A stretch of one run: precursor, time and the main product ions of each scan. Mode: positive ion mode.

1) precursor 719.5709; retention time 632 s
(351.232,14)
(369.355,2)
(702.698,4)
(719.572,100)

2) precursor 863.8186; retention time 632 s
(265.253,4)
(549.504,4)
(550.492,5)
(552.516,4)
(561.481,6)
(562.492,8)
(563.504,50)
(564.506,100)
(565.515,26)
(566.520,47)
(575.485,7)
(575.508,17)
(576.508,45)
(577.523,21)
(578.521,46)
(589.520,40)
(590.523,90)
(591.525,5)
(591.545,4)
(592.539,12)
(603.529,12)
(604.542,31)
(605.548,6)
(606.552,11)
(846.765,4)
(861.010,3)

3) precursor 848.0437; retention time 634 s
(549.487,73)
(550.486,24)
(550.497,16)
(551.491,49)
(575.490,100)
(576.545,25)
(602.517,9)
(602.539,17)

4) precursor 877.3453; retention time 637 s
(239.236,1)
(265.252,3)
(313.274,1)
(575.503,16)
(576.506,8)
(577.518,100)
(578.522,47)
(579.534,14)
(580.537,7)
(603.533,69)
(604.538,35)
(605.549,2)
(606.552,1)
(859.775,3)
(860.777,3)

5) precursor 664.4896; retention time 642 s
(161.126,4)
(179.181,4)
(189.168,1)
(259.238,1)
(369.353,100)
(440.213,5)
(496.272,3)
(552.345,2)
(608.403,15)
(629.544,6)
(647.531,8)
(647.573,6)
(664.498,13)

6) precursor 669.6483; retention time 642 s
(135.116,2)
(136.121,1)
(147.116,2)
(148.122,1)
(149.126,2)
(150.136,1)
(161.131,2)
(162.132,2)
(175.147,1)
(243.217,1)
(244.212,3)
(247.237,1)
(248.245,1)
(258.231,1)
(261.253,1)
(288.279,1)
(289.277,1)
(369.352,25)
(370.354,84)
(371.358,100)
(372.360,46)

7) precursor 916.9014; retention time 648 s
(264.269,7)
(339.289,3)
(573.493,3)
(575.498,12)
(589.512,3)
(591.540,7)
(593.549,6)
(601.521,18)
(603.531,62)
(605.545,7)
(614.622,7)
(615.535,25)
(617.549,100)
(619.566,36)
(629.543,9)
(634.647,8)
(643.542,3)
(643.570,6)
(857.757,2)
(881.790,4)
(898.891,69)
(899.786,4)
(899.820,6)
(899.848,2)

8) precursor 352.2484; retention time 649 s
(74.099,100)

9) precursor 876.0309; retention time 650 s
(264.247,3)
(575.507,55)
(575.685,3)
(576.508,78)
(577.517,56)
(578.523,82)
(601.515,39)
(602.521,100)
(603.536,19)
(604.523,4)
(604.545,3)
(858.757,23)
(858.792,4)
(858.896,3)

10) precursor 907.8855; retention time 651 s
(59.063,11)
(577.517,26)
(578.521,44)
(579.525,3)
(580.526,3)
(603.533,7)
(604.536,34)
(605.542,74)
(606.549,91)
(607.557,97)
(608.562,100)
(609.573,12)
(610.572,11)
(632.566,3)
(633.577,22)
(634.583,40)
(890.816,8)
(904.947,4)

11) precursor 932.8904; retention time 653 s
(575.505,3)
(601.517,8)
(602.521,16)
(603.530,93)
(604.538,15)
(605.542,13)
(607.561,7)
(629.543,5)
(630.554,12)
(631.561,32)
(632.568,28)
(633.576,100)
(634.589,20)
(635.595,39)
(659.586,8)
(915.831,10)
(915.865,3)

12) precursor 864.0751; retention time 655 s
(563.540,52)
(564.544,100)
(565.549,1)
(566.557,2)
(576.517,1)
(577.518,13)
(577.551,2)
(578.523,21)
(579.524,3)
(589.556,41)
(590.561,98)
(592.577,2)
(603.537,3)
(604.545,2)
(618.586,3)
(846.799,27)
(846.876,1)

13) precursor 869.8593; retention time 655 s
(579.534,10)
(580.537,55)
(581.541,100)
(582.543,79)

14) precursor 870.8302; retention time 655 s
(573.475,1)
(575.506,1)
(579.525,2)
(580.539,6)
(581.539,19)
(582.545,28)
(583.547,15)
(597.489,1)
(601.509,1)
(853.736,1)
(870.826,100)

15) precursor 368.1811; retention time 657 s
(88.113,100)
(89.115,65)
(90.125,2)
(135.118,3)
(147.116,4)
(161.135,6)
(235.240,15)
(239.152,11)
(247.247,4)
(257.224,11)
(273.259,27)

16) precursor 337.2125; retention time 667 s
(59.062,100)
(59.085,1)
(194.103,1)
(236.161,5)
(337.214,88)

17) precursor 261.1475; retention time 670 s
(98.974,100)
(159.032,8)
(160.016,87)

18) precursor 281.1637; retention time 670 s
(57.071,1)
(58.075,2)
(121.029,4)
(122.030,3)
(123.033,4)
(149.023,57)
(150.026,82)
(151.028,100)
(205.088,6)
(206.088,9)
(207.089,25)
(281.166,29)

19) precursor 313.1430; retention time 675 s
(84.085,1)
(88.112,3)
(91.055,70)
(95.083,2)
(97.103,2)
(102.128,2)
(105.026,1)
(133.099,2)
(149.023,100)
(205.085,27)
(212.131,3)
(231.050,2)
(235.991,2)
(239.065,5)
(245.225,2)
(269.031,4)
(294.918,2)
(296.194,6)
(296.209,2)
(313.142,44)

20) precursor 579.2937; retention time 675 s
(301.141,100)
(579.292,19)

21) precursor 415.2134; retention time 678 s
(88.120,37)
(119.085,98)
(151.081,11)
(177.087,50)
(191.116,19)
(303.148,24)
(357.151,26)
(415.210,100)

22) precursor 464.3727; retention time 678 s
(74.098,69)
(88.112,7)
(102.132,7)
(125.060,4)
(167.029,1)
(447.138,9)
(464.370,100)

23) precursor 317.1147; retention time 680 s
(88.118,3)
(102.126,1)
(256.899,7)
(256.951,4)
(282.261,8)
(317.118,100)

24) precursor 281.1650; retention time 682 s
(66.045,1)
(93.034,1)
(121.030,3)
(122.035,3)
(123.034,4)
(149.023,50)
(150.027,79)
(151.028,100)
(205.086,5)
(206.092,10)
(207.092,18)
(281.167,22)

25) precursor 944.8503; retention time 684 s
(88.111,1)
(147.116,1)
(279.229,1)
(365.314,1)
(369.350,5)
(575.497,2)
(575.522,1)
(576.509,1)
(577.501,1)
(602.537,1)
(603.512,2)
(603.537,2)
(604.535,2)
(623.557,2)
(623.587,4)
(623.609,1)
(643.598,2)
(645.615,31)
(647.574,42)
(647.639,1)
(649.592,2)
(671.604,3)
(671.631,4)
(671.656,2)
(673.647,1)
(673.671,1)
(884.903,2)
(909.927,2)
(927.817,2)
(927.852,2)
(927.885,3)
(927.926,1)
(927.940,1)
(927.984,1)
(941.819,1)
(944.859,100)

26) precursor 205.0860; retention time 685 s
(63.932,3)
(65.039,5)
(78.954,3)
(86.950,1)
(93.033,1)
(119.976,4)
(121.028,9)
(122.941,10)
(128.958,2)
(149.022,100)
(163.969,31)
(169.968,3)
(170.961,1)
(170.972,1)
(186.993,10)
(187.993,5)

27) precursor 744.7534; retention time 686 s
(57.070,1)
(71.087,1)
(89.063,1)
(97.100,2)
(99.130,1)
(111.117,1)
(127.149,1)
(184.073,7)
(279.226,3)
(298.273,1)
(447.495,20)
(464.500,7)
(473.497,1)
(489.477,3)
(571.600,1)
(603.503,4)
(603.528,4)
(640.874,4)
(726.795,1)
(727.697,2)
(727.735,30)
(727.773,6)
(744.763,100)

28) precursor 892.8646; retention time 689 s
(323.100,3)
(369.351,2)
(549.490,2)
(563.528,1)
(565.550,1)
(575.378,6)
(577.518,5)
(591.564,10)
(593.583,29)
(605.551,4)
(612.613,1)
(619.599,31)
(621.613,5)
(647.632,7)
(675.662,1)
(799.629,1)
(815.644,2)
(827.661,15)
(843.877,2)
(845.654,1)
(845.690,1)
(857.710,18)
(857.889,1)
(875.715,5)
(875.846,8)
(892.858,100)

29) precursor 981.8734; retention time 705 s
(282.064,1)
(301.142,1)
(355.065,1)
(429.078,1)
(725.654,1)
(921.987,1)
(937.627,1)
(949.939,1)
(981.883,100)

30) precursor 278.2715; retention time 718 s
(88.112,1)
(93.032,1)
(98.975,34)
(102.124,2)
(104.993,3)
(107.071,1)
(115.076,1)
(121.026,3)
(149.023,100)
(158.011,100)
(159.000,2)
(159.034,3)
(176.025,2)
(177.061,1)
(195.072,2)
(195.147,2)
(199.981,1)
(200.976,2)
(205.086,63)
(218.034,10)
(218.071,16)
(218.941,1)
(236.167,2)
(237.127,1)
(243.098,2)
(243.120,5)
(243.160,3)
(260.161,2)
(261.111,2)
(261.154,2)
(261.239,8)

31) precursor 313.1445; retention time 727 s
(59.061,1)
(65.040,1)
(88.114,2)
(91.055,66)
(105.028,3)
(121.029,1)
(149.022,100)
(187.035,2)
(205.084,32)
(212.131,1)
(239.069,4)
(253.220,1)
(263.236,1)
(269.033,7)
(281.245,2)
(295.224,1)
(296.167,2)
(296.195,3)
(313.144,57)

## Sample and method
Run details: method: positive mode QTOF lipidomics; run type: pooled QC
Data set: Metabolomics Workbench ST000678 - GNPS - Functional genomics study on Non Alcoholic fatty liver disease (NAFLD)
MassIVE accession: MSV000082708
